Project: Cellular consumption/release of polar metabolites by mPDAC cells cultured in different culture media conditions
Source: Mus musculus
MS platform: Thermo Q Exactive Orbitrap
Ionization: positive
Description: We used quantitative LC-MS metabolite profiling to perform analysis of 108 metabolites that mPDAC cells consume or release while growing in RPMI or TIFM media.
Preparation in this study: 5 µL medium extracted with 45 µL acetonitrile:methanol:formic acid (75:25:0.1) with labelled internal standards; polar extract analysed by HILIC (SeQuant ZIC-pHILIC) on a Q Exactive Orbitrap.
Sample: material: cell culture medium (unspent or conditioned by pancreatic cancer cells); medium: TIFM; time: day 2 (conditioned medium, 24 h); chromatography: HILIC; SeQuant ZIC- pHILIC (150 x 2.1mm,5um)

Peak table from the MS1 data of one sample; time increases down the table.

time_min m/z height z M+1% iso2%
6.23 230.140 1.8e5 - - -
6.25 244.191 1.9e5 - - -
6.25 262.144 1.8e5 - - -
6.25 341.050 1.1e5 - - -
6.27 210.080 3.6e5 - - -
6.27 148.071 2.2e5 - - -
6.29 237.137 3.5e5 - - -
6.29 356.260 2.6e5 - - -
6.29 173.137 1.4e5 - - -
6.29 198.113 1.2e5 - - -
6.29 176.484 1.1e5 - - -
6.31 148.097 2.3e5 - - -
6.31 128.954 2.1e5 - - -
6.33 204.099 5.8e5 - - -
6.33 166.108 1.8e5 - - -
6.33 98.825 1.7e5 - - -
6.33 143.082 1.7e5 - - -
6.35 204.103 5.7e5 - - -
6.35 185.093 1.7e5 - - -
6.35 91.725 1.4e5 - - -
6.37 191.111 4.2e5 - - -
6.37 102.092 3.9e5 - - -
6.37 335.005 3.5e5 - - -
6.37 191.104 2.7e5 - - -
6.37 148.061 2.5e5 - - -
6.37 84.881 1.4e5 - - -
6.39 271.363 2.2e5 - - -
6.39 107.967 1.8e5 - - -
6.39 78.100 1.2e5 - - -
6.41 172.054 9.4e5 - - -
6.41 204.090 7.6e5 - - -
6.41 145.050 6.3e5 - - -
6.41 88.782 1.3e5 - - -
6.43 159.493 6.1e5 - - -
6.43 213.154 3.7e5 - - -
6.43 162.113 3.0e5 - - -
6.43 464.317 2.6e5 - - -
6.43 141.668 1.5e5 - - -
6.45 150.077 4.2e5 - - -
6.45 424.006 3.6e5 - - -
6.45 130.087 2.3e5 - - -
6.45 340.693 2.1e5 - - -
6.45 89.217 1.9e5 - - -
6.47 100.112 5.8e5 - - -
6.47 415.212 3.4e5 - - -
6.47 186.169 3.2e5 - - -
6.47 638.338 1.8e5 - - -
6.47 87.603 1.5e5 - - -
6.49 678.291 5.8e5 - - -
6.49 135.067 4.7e5 - - -
6.49 219.118 3.7e5 - - -
6.49 98.835 2.5e5 - - -
6.51 138.059 2.0e5 - - -
6.53 127.073 7.6e5 - - -
6.53 116.003 2.5e5 - - -
6.53 74.233 1.7e5 - - -
6.54 343.190 8.3e5 - - -
6.54 74.097 7.0e5 - - -
6.54 553.828 4.6e5 - - -
6.54 204.081 3.9e5 - - -
6.54 166.090 3.9e5 - - -
6.54 335.029 3.8e5 - - -
6.54 188.454 2.9e5 - - -
6.54 117.451 2.2e5 - - -
6.56 141.040 8.7e5 - - -
6.56 678.793 8.6e5 - - -
6.56 141.114 7.0e5 - - -
6.56 287.220 3.4e5 - - -
6.58 424.031 9.3e5 - - -
6.60 321.203 8.6e5 - - -
6.60 120.102 6.3e5 - - -
6.60 523.467 6.1e5 - - -
6.60 753.791 5.9e5 - - -
6.60 134.109 5.3e5 - - -
6.60 152.945 4.3e5 - - -
6.60 199.181 3.2e5 - - -
6.60 201.665 3.0e5 - - -
6.62 350.416 5.5e5 - - -
6.62 162.562 5.3e5 - - -
6.62 74.852 4.9e5 - - -
6.62 469.815 4.7e5 - - -
6.62 97.533 4.1e5 - - -
6.62 88.810 4.0e5 - - -
6.62 99.431 3.8e5 - - -
6.62 264.963 3.6e5 - - -
6.62 179.950 3.5e5 - - -
6.62 79.115 3.4e5 - - -
6.62 75.486 3.4e5 - - -
6.62 74.249 3.3e5 - - -
6.62 74.238 3.2e5 - - -
6.62 80.151 3.2e5 - - -
6.62 74.231 2.6e5 - - -
6.62 72.699 2.6e5 - - -
6.64 753.777 7.8e5 - - -
6.64 662.497 7.3e5 - - -
6.64 92.482 5.2e5 - - -
6.64 288.193 5.1e5 - - -
6.64 168.776 4.9e5 - - -
6.64 206.276 4.6e5 - - -
6.64 197.556 4.6e5 - - -
6.64 104.427 4.0e5 - - -
6.64 211.765 4.0e5 - - -
6.64 341.047 3.9e5 - - -
6.64 109.809 3.8e5 - - -
6.64 85.218 3.7e5 - - -
6.64 86.032 3.5e5 - - -
6.64 121.251 3.5e5 - - -
6.64 312.402 3.5e5 - - -
6.64 94.785 3.4e5 - - -
6.64 84.881 3.3e5 - - -
6.64 261.087 3.3e5 - - -
6.64 74.212 3.3e5 - - -
6.64 74.540 2.9e5 - - -
6.64 90.458 2.6e5 - - -
6.66 553.792 9.2e5 - - -
6.66 332.097 8.7e5 - - -
6.66 335.007 8.7e5 - - -
6.66 159.437 7.1e5 - - -
6.66 523.457 5.7e5 - - -
6.66 115.618 5.6e5 - - -
6.66 92.483 5.1e5 - - -
6.66 232.648 4.7e5 - - -
6.66 98.839 4.5e5 - - -
6.66 256.782 4.4e5 - - -
6.66 301.951 4.2e5 - - -
6.66 90.043 4.0e5 - - -
6.66 360.178 3.9e5 - - -
6.66 94.340 3.9e5 - - -
6.66 158.611 3.9e5 - - -
6.66 116.003 3.8e5 - - -
6.66 329.140 3.7e5 - - -
6.66 485.012 3.6e5 - - -
6.66 88.783 3.6e5 - - -
6.66 81.562 3.5e5 - - -
6.66 102.889 3.4e5 - - -
6.66 82.647 3.2e5 - - -
6.66 77.766 3.2e5 - - -
6.66 89.217 3.2e5 - - -
6.66 81.207 3.1e5 - - -
6.66 80.500 2.7e5 - - -
6.68 678.290 7.9e5 - - -
6.68 335.013 7.9e5 - - -
6.68 376.140 6.6e5 - - -
6.68 159.553 6.2e5 - - -
6.68 271.363 5.9e5 - - -
6.68 250.888 5.7e5 - - -
6.68 138.043 5.2e5 - - -
6.68 307.045 5.0e5 - - -
6.68 272.080 4.6e5 - - -
6.68 586.861 4.5e5 - - -
6.68 146.713 4.4e5 - - -
6.68 136.105 4.4e5 - - -
6.68 237.907 4.4e5 - - -
6.68 360.173 4.3e5 - - -
6.68 232.651 4.2e5 - - -
6.68 245.196 4.1e5 - - -
6.68 173.115 4.0e5 - - -
6.68 93.019 3.6e5 - - -
6.68 176.483 3.5e5 - - -
6.68 86.420 3.5e5 - - -
6.68 85.219 3.3e5 - - -
6.68 100.892 3.0e5 - - -
6.70 159.439 5.4e5 - - -
6.70 221.040 5.3e5 - - -
6.70 662.520 5.2e5 - - -
6.70 192.272 5.1e5 - - -
6.70 159.556 5.1e5 - - -
6.70 216.328 4.9e5 - - -
6.70 133.073 4.7e5 - - -
6.70 294.451 4.4e5 - - -
6.70 311.032 4.3e5 - - -
6.70 437.022 4.3e5 - - -
6.70 149.337 3.9e5 - - -
6.70 93.455 2.8e5 - - -
6.70 74.232 2.8e5 - - -
6.72 865.330 6.5e5 - - -
6.72 188.445 6.1e5 - - -
6.72 184.731 5.3e5 - - -
6.72 336.085 4.6e5 - - -
6.72 108.151 3.9e5 - - -
6.76 98.836 3.9e5 - - -
6.76 469.808 3.3e5 - - -
6.76 195.123 3.1e5 - - -
6.76 72.399 3.0e5 - - -
6.78 132.108 6.9e5 - - -
6.78 422.128 5.0e5 - - -
6.78 140.037 4.0e5 - - -
6.80 286.098 4.6e5 - - -
6.80 477.167 4.2e5 - - -
6.82 388.191 3.2e5 - - -
6.82 199.181 2.7e5 - - -
6.82 230.140 2.0e5 - - -
6.82 168.139 1.8e5 - - -
6.84 150.067 6.5e5 - - -
6.84 288.193 2.1e5 - - -
6.84 188.458 1.9e5 - - -
6.84 296.062 1.9e5 - - -
6.86 473.179 9.0e5 - - -
6.86 138.043 3.4e5 - - -
6.86 74.024 3.3e5 - - -
6.86 194.023 3.1e5 - - -
6.86 95.342 2.6e5 - - -
6.88 191.085 5.0e5 - - -
6.88 102.055 2.2e5 - - -
6.88 142.063 2.2e5 - - -
6.88 341.136 2.1e5 - - -
6.88 134.032 1.8e5 - - -
6.90 146.060 7.7e5 - - -
6.90 187.085 4.4e5 - - -
6.90 361.147 3.1e5 - - -
6.90 246.124 2.5e5 - - -
6.90 523.458 1.9e5 - - -
6.92 151.058 9.9e5 - - -
6.92 132.081 3.8e5 - - -
6.92 678.792 3.3e5 2 47 -
6.92 249.062 3.0e5 - - -
6.92 150.046 2.6e5 - - -
6.92 197.019 1.9e5 - - -
6.92 85.029 1.7e5 - - -
6.92 310.311 1.6e5 - - -
6.92 200.165 1.5e5 - - -
6.92 279.160 9.1e4 - - -
6.94 152.063 7.1e5 - - -
6.94 90.092 6.1e5 - - -
6.94 153.058 4.6e5 - - -
6.94 282.121 1.9e5 - - -
6.94 228.036 1.9e5 - - -
6.94 150.086 1.8e5 - - -
6.94 159.557 1.5e5 - - -
6.94 98.839 7.8e4 - - -
6.96 146.060 9.2e5 1 9 -
6.96 144.081 5.6e5 - - -
6.96 409.188 2.2e5 - - -
6.96 638.008 2.0e5 - - -
6.96 150.036 1.5e5 - - -
6.96 416.186 1.4e5 - - -
6.96 172.097 1.3e5 - - -
6.96 384.585 1.0e5 - - -
6.96 256.784 1.0e5 - - -
6.96 104.427 9.1e4 - - -
6.96 279.102 8.6e4 - - -
6.96 205.905 7.6e4 - - -
6.98 159.092 8.6e5 - - -
6.98 339.346 4.3e5 1 19 -
6.98 216.135 3.1e5 - - -
6.98 165.114 3.1e5 - - -
6.98 423.995 2.8e5 - - -
6.98 159.499 2.8e5 - - -
6.98 205.108 2.6e5 - - -
6.98 143.073 1.5e5 - - -
6.98 212.106 1.4e5 - - -
6.98 189.068 1.1e5 - - -
6.98 82.048 9.2e4 - - -
6.98 136.097 8.0e4 - - -
7.00 123.056 2.0e5 - - -
7.00 130.065 2.0e5 - - -
7.00 120.066 1.2e5 - - -
7.00 170.129 1.1e5 - - -
7.00 176.484 7.0e4 - - -
7.02 112.051 4.7e5 - - -
7.02 170.061 3.2e5 - - -
7.02 207.105 2.4e5 - - -
7.02 113.108 2.0e5 - - -
7.02 227.080 1.3e5 - - -
7.02 260.847 9.4e4 - - -
7.02 341.070 8.7e4 - - -
7.02 117.058 8.5e4 - - -
7.04 118.123 3.1e5 - - -
7.04 239.107 2.2e5 - - -
7.04 257.170 1.1e5 - - -
7.04 586.866 8.7e4 - - -
7.06 144.081 3.9e5 - - -
7.06 188.092 1.5e5 - - -
7.06 85.219 7.4e4 - - -
7.06 482.406 6.9e4 - - -
7.06 115.618 6.8e4 - - -
7.06 280.155 6.8e4 - - -
7.06 163.076 6.4e4 - - -
7.06 164.137 5.8e4 - - -
7.08 240.143 4.0e5 - - -
7.08 91.114 1.4e5 - - -
7.08 186.097 1.4e5 - - -
7.08 416.216 8.1e4 - - -
7.08 239.130 6.0e4 - - -
7.10 356.372 8.9e4 - - -
7.10 100.076 5.2e4 - - -
7.10 320.608 3.9e4 - - -
7.12 240.171 6.9e4 - - -
7.12 142.123 4.2e4 - - -
7.14 155.155 2.0e5 - - -
7.14 384.323 1.5e5 - - -
7.14 252.054 7.2e4 - - -
7.14 283.166 6.7e4 - - -
7.14 294.600 6.7e4 - - -
7.14 347.863 6.6e4 - - -
7.14 230.125 6.5e4 - - -
7.14 180.676 5.3e4 - - -
7.14 83.171 4.5e4 - - -
7.16 138.055 3.0e5 - - -
7.16 391.285 2.5e5 1 36 -
7.16 285.106 1.2e5 - - -
7.16 451.954 8.3e4 - - -
7.16 223.101 6.7e4 - - -
7.16 179.031 5.8e4 - - -
7.16 244.077 4.5e4 - - -
7.16 250.051 4.5e4 - - -
7.18 205.085 5.0e5 - - -
7.18 152.032 1.1e5 - - -
7.18 230.114 1.0e5 - - -
7.18 212.087 8.9e4 - - -
7.18 227.066 6.7e4 - - -
7.18 125.108 5.5e4 - - -
7.18 231.135 5.3e4 - - -
7.18 115.995 4.0e4 - - -
7.20 234.078 7.9e5 1 10 8
7.20 204.087 7.0e5 - - -
7.20 168.077 3.8e5 - - -
7.20 424.035 1.2e5 - - -
7.20 152.094 1.1e5 - - -
7.20 373.136 1.1e5 - - -
7.20 244.128 8.3e4 - - -
7.20 275.105 6.8e4 - - -
7.20 330.056 6.4e4 - - -
7.20 772.078 6.3e4 - - -
7.20 203.103 6.0e4 - - -
7.20 103.956 5.1e4 - - -
7.20 104.427 4.4e4 - - -
7.20 396.917 4.3e4 - - -
7.22 171.077 9.5e5 1 9 -
7.22 348.067 4.5e5 - - -
7.22 147.077 2.2e5 - - -
7.22 102.128 1.6e5 - - -
7.22 193.059 1.3e5 - - -
7.22 213.124 9.2e4 - - -
7.22 104.067 8.8e4 - - -
7.22 307.102 8.6e4 - - -
7.22 134.064 8.5e4 - - -
7.22 84.045 7.7e4 - - -
7.22 326.072 5.7e4 - - -
7.22 215.041 5.6e4 - - -
7.22 582.432 5.5e4 - - -
7.22 196.081 5.5e4 - - -
7.22 373.976 4.7e4 - - -
7.22 173.093 4.5e4 - - -
7.22 153.077 4.4e4 - - -
7.24 222.098 9.0e5 - - -
7.24 176.094 5.8e5 - - -
7.24 245.091 4.4e5 - - -
7.24 186.077 2.3e5 - - -
7.24 455.182 1.5e5 - - -
7.24 264.110 1.3e5 - - -
7.24 161.066 1.2e5 - - -
7.24 280.140 1.2e5 - - -
7.24 637.987 1.1e5 - - -
7.24 347.071 1.1e5 - - -
7.24 174.097 1.1e5 - - -
7.24 144.066 9.1e4 - - -
7.24 113.048 8.7e4 - - -
7.24 168.124 7.3e4 - - -
7.24 253.124 6.7e4 - - -
7.24 195.996 6.3e4 - - -
7.24 378.153 6.2e4 - - -
7.24 209.154 6.2e4 - - -
7.24 174.113 6.2e4 - - -
7.24 405.201 6.2e4 - - -
7.24 186.149 5.1e4 - - -
7.24 282.049 4.7e4 - - -
7.24 246.171 4.3e4 - - -
7.24 146.713 3.8e4 - - -
7.26 138.055 2.6e5 - - -
7.26 259.093 1.4e5 - - -
7.26 212.106 1.2e5 - - -
7.26 285.120 8.1e4 - - -
7.26 468.390 6.5e4 - - -
7.26 183.113 6.1e4 - - -
7.26 157.049 6.0e4 - - -
7.26 190.083 5.8e4 - - -
7.26 190.099 5.5e4 - - -
7.28 166.054 1.5e5 - - -
7.28 155.107 1.1e5 - - -
7.28 141.066 6.4e4 - - -
7.28 178.108 4.8e4 - - -
7.28 131.016 4.7e4 - - -
7.28 247.167 4.0e4 - - -
7.30 164.094 4.6e5 - - -
7.30 129.076 4.2e5 - - -
7.30 229.123 2.3e5 - - -
7.30 116.072 2.0e5 - - -
7.30 581.428 1.2e5 - - -
7.30 183.161 1.1e5 - - -
7.30 198.113 9.5e4 - - -
7.30 174.014 9.4e4 - - -
7.30 317.208 9.0e4 - - -
7.30 157.170 8.8e4 - - -
7.30 553.795 7.3e4 - - -
7.30 180.102 5.9e4 - - -
7.30 172.111 5.8e4 - - -
7.30 370.234 5.0e4 - - -
7.30 229.155 4.9e4 - - -
7.30 523.456 4.6e4 - - -
